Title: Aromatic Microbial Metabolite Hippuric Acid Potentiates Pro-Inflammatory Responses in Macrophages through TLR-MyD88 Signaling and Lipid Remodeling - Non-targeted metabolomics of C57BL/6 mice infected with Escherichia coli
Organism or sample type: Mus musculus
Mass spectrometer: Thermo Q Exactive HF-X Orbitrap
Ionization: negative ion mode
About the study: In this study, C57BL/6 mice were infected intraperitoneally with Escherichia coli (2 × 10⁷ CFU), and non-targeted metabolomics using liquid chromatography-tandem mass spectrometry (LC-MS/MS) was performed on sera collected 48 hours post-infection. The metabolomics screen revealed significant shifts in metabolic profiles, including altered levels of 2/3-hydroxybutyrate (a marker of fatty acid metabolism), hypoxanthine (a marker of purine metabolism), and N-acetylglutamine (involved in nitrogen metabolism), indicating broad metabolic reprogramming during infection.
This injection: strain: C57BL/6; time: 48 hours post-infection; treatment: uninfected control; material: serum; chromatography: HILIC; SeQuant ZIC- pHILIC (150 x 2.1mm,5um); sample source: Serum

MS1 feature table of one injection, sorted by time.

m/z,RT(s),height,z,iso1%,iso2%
261.1864,74,1.2e6,-,-,-
505.4269,74,1.1e6,-,-,-
499.3802,74,9.1e5,-,-,-
268.2411,74,8.0e5,-,-,-
261.6880,74,7.8e5,-,-,-
507.4421,74,7.8e5,-,-,-
551.4693,74,6.7e5,-,-,-
293.1797,74,5.7e5,-,-,-
273.7172,74,4.0e5,-,-,-
224.1784,75,4.7e6,2,33,-
311.1688,75,4.4e6,-,-,-
264.2096,75,4.3e6,2,32,-
238.1941,75,4.0e6,2,31,-
325.1845,75,3.6e6,-,-,-
236.1784,75,3.4e6,2,35,-
447.3485,75,3.0e6,-,-,-
449.3641,75,2.6e6,-,-,-
513.2757,75,2.1e6,-,-,-
473.3641,75,2.0e6,-,-,-
262.1940,75,1.7e6,-,-,-
268.2047,75,1.7e6,-,-,-
475.3798,75,1.7e6,-,-,-
276.2098,75,1.6e6,-,-,-
531.4427,75,1.5e6,-,-,-
232.1759,75,1.5e6,-,-,-
315.1371,75,1.3e6,-,-,-
223.6723,75,1.3e6,-,-,-
575.4689,75,1.2e6,-,-,-
297.1530,75,1.2e6,-,-,-
276.2388,75,1.1e6,-,-,-
443.3172,75,1.0e6,-,-,-
253.7192,75,9.1e5,-,-,-
479.4111,75,8.6e5,-,-,-
245.1836,75,6.2e5,-,-,-
225.6881,75,5.9e5,-,-,-
222.1627,76,3.7e6,2,29,-
233.1838,76,3.1e6,-,-,-
259.1994,76,2.9e6,-,-,-
210.1627,76,2.5e6,-,-,-
212.1783,76,2.4e6,-,-,-
231.1680,76,2.0e6,-,-,-
445.3329,76,2.0e6,-,-,-
311.2957,76,1.9e6,-,-,-
349.2751,76,1.6e6,-,-,-
315.2332,76,1.6e6,-,-,-
246.1916,76,1.4e6,-,-,-
325.2176,76,1.2e6,-,-,-
261.2149,76,1.2e6,-,-,-
425.3644,76,1.2e6,-,-,-
253.2097,77,3.5e6,-,-,-
335.0597,77,2.9e6,-,-,-
345.2438,77,2.8e6,-,-,-
321.2437,77,2.8e6,-,-,-
70.5638,77,2.5e6,-,-,-
344.1541,77,2.4e6,-,-,-
355.2645,77,2.4e6,-,-,-
209.1548,77,2.2e6,-,-,-
70.5645,77,2.2e6,-,-,-
337.3117,77,2.0e6,-,-,-
70.8169,77,1.9e6,-,-,-
81.8093,77,1.7e6,-,-,-
419.3172,77,1.7e6,-,-,-
563.5053,77,1.6e6,-,-,-
451.3797,77,1.5e6,-,-,-
70.8175,77,1.5e6,-,-,-
81.8100,77,1.5e6,-,-,-
297.2799,77,1.3e6,-,-,-
75.8092,77,1.3e6,-,-,-
421.3331,77,1.3e6,-,-,-
70.0608,77,1.3e6,-,-,-
217.1706,77,1.2e6,-,-,-
69.3058,77,1.2e6,-,-,-
75.8098,77,1.1e6,-,-,-
465.3590,77,8.7e5,-,-,-
583.2572,77,7.2e5,-,-,-
463.3436,77,6.3e5,-,-,-
249.1865,79,3.9e6,-,-,-
267.1969,79,3.0e6,-,-,-
537.4894,79,2.7e6,-,-,-
535.4740,79,2.5e6,-,-,-
561.4898,79,2.3e6,1,38,-
251.1292,79,2.0e6,-,-,-
393.1923,79,1.5e6,-,-,-
347.2592,79,1.4e6,-,-,-
509.4580,79,1.1e6,-,-,-
66.9431,79,1.1e6,-,-,-
208.1470,79,9.9e5,-,-,-
341.2700,79,9.2e5,-,-,-
179.1078,79,8.3e5,-,-,-
66.7084,79,7.0e5,-,-,-
298.2472,80,2.7e6,-,-,-
247.1709,80,2.4e6,-,-,-
276.2052,80,2.1e6,-,-,-
282.2427,80,1.9e6,-,-,-
281.2861,80,1.9e6,-,-,-
70.0600,80,1.7e6,-,-,-
293.1758,80,1.6e6,-,-,-
293.2127,80,1.6e6,-,-,-
282.6267,80,1.4e6,-,-,-
391.2858,80,1.3e6,-,-,-
279.8808,80,1.2e6,-,-,-
70.0606,80,1.0e6,-,-,-
256.4241,80,1.0e6,-,-,-
182.1313,80,9.5e5,-,-,-
379.1767,80,9.1e5,-,-,-
69.3053,80,8.9e5,-,-,-
277.8799,80,8.3e5,-,-,-
211.1705,81,4.5e6,-,-,-
195.1391,81,4.4e6,-,-,-
213.1862,81,4.0e6,-,-,-
239.2019,81,3.4e6,-,-,-
221.1549,81,2.5e6,-,-,-
255.1983,81,1.3e6,-,-,-
196.1469,81,1.2e6,-,-,-
269.2127,82,4.4e6,-,-,-
213.1498,82,4.0e6,-,-,-
209.1184,82,2.9e6,-,-,-
215.1653,82,2.8e6,-,-,-
240.1606,82,2.2e6,-,-,-
335.2232,82,2.1e6,-,-,-
281.2221,82,1.3e6,-,-,-
255.2093,82,1.2e6,-,-,-
181.1235,82,9.5e5,-,-,-
455.3173,82,7.6e5,-,-,-
359.2229,82,6.4e5,-,-,-
313.2387,83,3.8e6,-,-,-
429.3014,83,2.0e6,-,-,-
243.1968,83,2.0e6,-,-,-
266.1401,83,1.8e6,-,-,-
377.1610,83,1.8e6,-,-,-
185.1184,83,1.6e6,-,-,-
345.2074,83,1.5e6,-,-,-
697.2925,83,1.4e6,-,-,-
226.1451,83,1.1e6,-,-,-
315.2542,83,9.4e5,-,-,-
560.4774,83,7.3e5,-,-,-
333.2075,83,6.6e5,-,-,-
361.2389,83,5.9e5,-,-,-
169.1234,84,3.7e6,-,-,-
187.1340,84,3.6e6,-,-,-
270.1713,84,1.4e6,-,-,-
239.1403,84,1.0e6,-,-,-
167.1078,84,1.0e6,-,-,-
281.2884,84,9.6e5,-,-,-
250.1454,84,7.8e5,-,-,-
279.2726,84,6.1e5,-,-,-
287.2225,84,5.2e5,-,-,-
473.2828,84,4.5e5,-,-,-
179.0912,85,1.3e6,-,-,-
221.0821,85,1.3e6,-,-,-
419.2937,85,1.2e6,-,-,-
297.0475,85,1.0e6,-,-,-
449.3043,85,9.9e5,-,-,-
337.2388,85,9.0e5,-,-,-
168.1156,85,7.6e5,-,-,-
157.1234,86,3.4e6,1,18,-
349.2386,86,2.6e6,1,21,-
866.5580,86,1.9e6,1,48,-
498.2902,86,1.8e6,1,40,-
156.1155,86,1.4e6,-,-,-
166.9937,86,9.3e5,-,-,-
333.2567,86,8.0e5,-,-,-
212.1294,86,5.5e5,-,-,-
255.1606,86,5.1e5,-,-,-
415.3224,86,4.9e5,-,-,-
311.2231,87,3.3e6,1,26,-
842.5575,87,2.4e6,1,49,-
279.1241,87,2.1e6,-,-,-
200.1293,87,2.0e6,-,-,-
840.5416,87,7.1e5,-,-,-
165.0920,87,6.9e5,-,-,-
375.2906,87,4.7e5,-,-,-
251.1656,87,3.4e5,-,-,-
143.1077,89,5.0e6,-,-,-
70.3136,89,4.3e6,-,-,-
239.0599,89,4.1e6,-,-,-
223.0285,89,3.4e6,-,-,-
844.5739,89,1.8e6,-,-,-
240.0596,89,8.0e5,-,-,-
281.2125,89,7.7e5,-,-,-
870.5880,89,7.1e5,-,-,-
431.3168,89,6.8e5,-,-,-
544.2688,89,6.6e5,-,-,-
369.2287,89,5.8e5,-,-,-
315.1970,89,5.7e5,-,-,-
697.4823,89,5.4e5,-,-,-
269.1397,89,5.4e5,-,-,-
218.1783,89,5.3e5,-,-,-
413.3064,89,4.6e5,-,-,-
894.5880,89,3.2e5,-,-,-
389.2701,90,1.9e6,1,36,-
363.2181,90,8.3e5,-,-,-
229.2084,90,6.6e5,-,-,-
621.3062,90,6.0e5,-,-,-
698.4884,90,5.7e5,-,-,-
816.5417,90,5.7e5,1,53,-
253.2073,90,5.2e5,-,-,-
224.0283,90,5.1e5,-,-,-
756.5564,90,5.1e5,-,-,-
241.0570,90,4.7e5,-,-,-
339.2540,90,4.6e5,-,-,-
279.2474,90,4.5e5,-,-,-
128.0352,90,3.9e5,-,-,-
257.2400,91,4.5e6,-,-,-
361.2024,91,1.8e6,-,-,-
595.2898,91,9.2e5,-,-,-
213.0155,91,5.8e5,-,-,-
255.2459,91,5.3e5,-,-,-
196.0253,91,4.4e5,-,-,-
227.1946,91,4.1e5,-,-,-
279.2618,91,3.8e5,-,-,-
417.3016,91,3.7e5,-,-,-
841.5453,91,3.7e5,-,-,-
177.0921,91,2.6e5,-,-,-
159.1027,92,2.1e6,-,-,-
148.1000,92,8.0e5,-,-,-
429.1956,92,6.8e5,-,-,-
433.3328,92,5.0e5,-,-,-
265.1083,92,4.3e5,-,-,-
165.0194,92,3.6e5,-,-,-
430.3048,92,3.3e5,-,-,-
241.1447,92,3.0e5,-,-,-
219.1756,93,4.2e6,1,17,-
165.0408,93,1.8e6,-,-,-
309.2074,93,1.6e6,-,-,-
154.0999,93,1.2e6,2,32,-
868.5724,93,9.6e5,1,33,-
457.3330,93,6.7e5,1,44,-
225.1134,93,6.5e5,-,-,-
323.0400,93,5.9e5,-,-,-
471.3123,93,3.6e5,-,-,-
429.3741,93,3.3e5,-,-,-
166.0512,93,3.1e5,-,-,-
846.5892,94,1.3e6,-,-,-
297.2074,94,7.3e5,-,-,-
512.2694,94,6.6e5,-,-,-
568.2688,94,6.5e5,-,-,-
321.0390,94,2.7e5,-,-,-
285.2073,95,1.9e6,-,-,-
845.5759,95,9.3e5,-,-,-
349.0026,95,4.4e5,-,-,-
185.0820,96,1.2e6,-,-,-
295.1917,96,5.6e5,-,-,-
183.1027,96,4.7e5,-,-,-
242.1765,96,3.6e5,-,-,-
135.9710,96,3.4e5,-,-,-
583.2574,96,2.8e5,-,-,-
205.1599,98,1.0e6,-,-,-
198.1136,98,8.8e5,-,-,-
169.0871,98,5.0e5,-,-,-
153.0921,98,4.9e5,-,-,-
311.1867,98,4.3e5,-,-,-
199.1341,98,3.8e5,-,-,-
333.0077,98,3.5e5,-,-,-
257.1396,98,3.2e5,-,-,-
112.9855,99,3.9e6,-,-,-
163.1129,99,1.1e6,-,-,-
99.0451,99,8.2e5,-,-,-
847.5925,99,8.0e5,-,-,-
142.0999,100,2.9e6,-,-,-
437.2582,100,4.0e5,-,-,-
227.1291,100,3.9e5,-,-,-
172.9866,100,3.9e5,-,-,-
155.0896,100,2.8e5,-,-,-
142.6016,101,6.5e5,-,-,-
87.0088,101,5.9e5,-,-,-
499.2667,101,4.2e5,-,-,-
301.1663,101,3.5e5,-,-,-
152.9959,102,2.0e6,-,-,-
153.0194,102,1.8e6,-,-,-
147.0922,102,7.2e5,-,-,-
227.0927,102,4.1e5,-,-,-
79.9574,102,3.6e5,-,-,-
158.1268,102,2.9e5,-,-,-
112.9856,103,4.8e6,-,-,-
78.9590,103,3.9e6,-,-,-
186.1137,103,1.8e6,-,-,-
182.0460,103,1.7e6,-,-,-
155.0714,103,9.7e5,-,-,-
171.1028,103,7.0e5,-,-,-
173.9910,103,6.0e5,-,-,-
296.0997,103,5.8e5,-,-,-
144.1111,103,5.0e5,-,-,-
514.2851,104,3.6e6,1,36,-
480.3102,104,2.7e6,1,33,-
498.2634,104,1.3e6,-,-,-
567.3297,104,1.0e6,-,-,-
630.3437,104,7.1e5,-,-,-
502.2947,104,6.7e5,-,-,-
513.2826,104,5.9e5,-,-,-
513.2269,104,4.4e5,-,-,-
255.1240,104,3.9e5,-,-,-
69.8156,104,3.2e5,-,-,-
268.1560,104,2.7e5,-,-,-
452.2789,105,4.4e6,-,-,-
478.2945,105,3.7e6,1,26,-
507.2523,105,2.2e6,-,-,-
464.2870,105,1.5e6,-,-,-
485.2681,105,1.1e6,-,-,-
608.3590,105,8.6e5,-,-,-
508.3415,105,7.3e5,-,-,-
67.1488,105,5.1e5,-,-,-
146.0909,105,4.5e5,-,-,-
211.0978,105,4.3e5,-,-,-
564.3105,105,3.8e5,-,-,-
69.8162,105,3.0e5,-,-,-
68.9957,105,3.0e5,-,-,-
109.3182,105,3.0e5,-,-,-
109.3191,105,2.8e5,-,-,-
65.0415,105,2.7e5,-,-,-
496.2816,106,2.0e6,1,31,-
508.2602,106,1.6e6,1,29,-
117.0709,106,1.4e6,-,-,-
455.2210,106,1.4e6,-,-,-
431.2206,106,6.2e5,-,-,-
610.3737,106,6.0e5,-,-,-
172.9959,106,5.4e5,-,-,-
506.3258,106,4.4e5,-,-,-
436.2836,106,4.3e5,-,-,-
391.2497,106,4.0e5,-,-,-
407.0071,106,3.9e5,-,-,-
145.5870,106,3.3e5,-,-,-
242.1400,106,2.4e5,-,-,-
492.3103,108,3.6e6,1,32,-
141.0921,108,3.4e6,-,-,-
566.3261,108,3.0e6,-,-,-
331.1917,108,8.9e5,-,-,-
536.2791,108,7.9e5,-,-,-
300.1818,108,7.1e5,-,-,-
347.7125,108,4.0e5,-,-,-
445.2730,108,3.6e5,-,-,-
375.1819,108,3.4e5,-,-,-
650.3687,108,3.3e5,-,-,-
145.5886,108,3.1e5,-,-,-
474.2634,108,3.0e5,-,-,-
520.3417,109,4.7e6,1,33,-
542.3261,109,4.5e6,1,31,-
483.2524,109,4.3e6,-,-,-
152.9959,109,3.7e6,-,-,-
484.2601,109,2.6e6,-,-,-
283.1916,109,2.0e6,1,19,-
512.2790,109,1.5e6,-,-,-
437.2590,109,1.5e6,-,-,-
345.2074,109,1.4e6,1,35,-
453.2822,109,1.3e6,-,-,-
544.3421,109,1.2e6,1,39,-
135.0921,109,1.0e6,-,-,-
447.2887,109,7.8e5,-,-,-
163.0401,109,7.4e5,-,-,-
449.2678,109,7.3e5,-,-,-
574.3161,109,5.9e5,-,-,-
137.0243,109,5.0e5,-,-,-
181.0273,109,5.0e5,-,-,-
141.5939,109,5.0e5,-,-,-
108.3103,109,4.9e5,-,-,-
241.1084,109,4.8e5,-,-,-
108.3114,109,4.4e5,-,-,-
167.0114,109,3.7e5,-,-,-
67.1494,109,3.4e5,-,-,-
146.0926,109,3.1e5,-,-,-
206.0823,110,4.5e6,-,-,-
180.0194,110,3.9e6,-,-,-
490.2947,110,2.7e6,1,26,-
570.3423,110,1.9e6,1,36,-
492.2502,110,1.5e6,1,37,-
365.2336,110,1.1e6,-,-,-
540.3106,110,1.1e6,1,37,-
568.3628,110,6.5e5,-,-,-
214.1087,110,5.1e5,-,-,-
199.0978,110,4.7e5,-,-,-
928.5712,110,4.6e5,-,-,-
598.3737,110,4.2e5,-,-,-
566.3469,110,4.1e5,-,-,-
609.3613,110,4.1e5,-,-,-
598.3163,110,4.0e5,-,-,-
450.2631,110,3.5e5,-,-,-
145.3340,110,3.0e5,-,-,-
339.2001,110,2.9e5,-,-,-
478.2851,110,2.9e5,-,-,-
151.0834,110,2.5e5,-,-,-
115.0764,111,3.1e6,-,-,-
602.3113,111,2.7e6,1,38,-
494.2658,111,1.2e6,-,-,-
550.3164,111,1.0e6,1,26,-
439.2738,111,9.7e5,-,-,-
271.1919,111,8.7e5,-,-,-
174.9957,111,7.1e5,-,-,-
486.2755,111,6.2e5,-,-,-
443.2572,111,5.0e5,-,-,-
135.9710,111,3.0e5,-,-,-
524.3626,111,2.7e5,-,-,-
149.0608,112,2.0e6,-,-,-
423.2524,112,1.6e6,-,-,-
170.0823,112,1.0e6,-,-,-
202.1086,112,8.6e5,-,-,-
145.0830,112,8.2e5,-,-,-
564.3315,112,8.0e5,-,-,-
184.0980,112,7.7e5,-,-,-
254.1165,112,7.3e5,-,-,-
145.0848,112,6.1e5,-,-,-
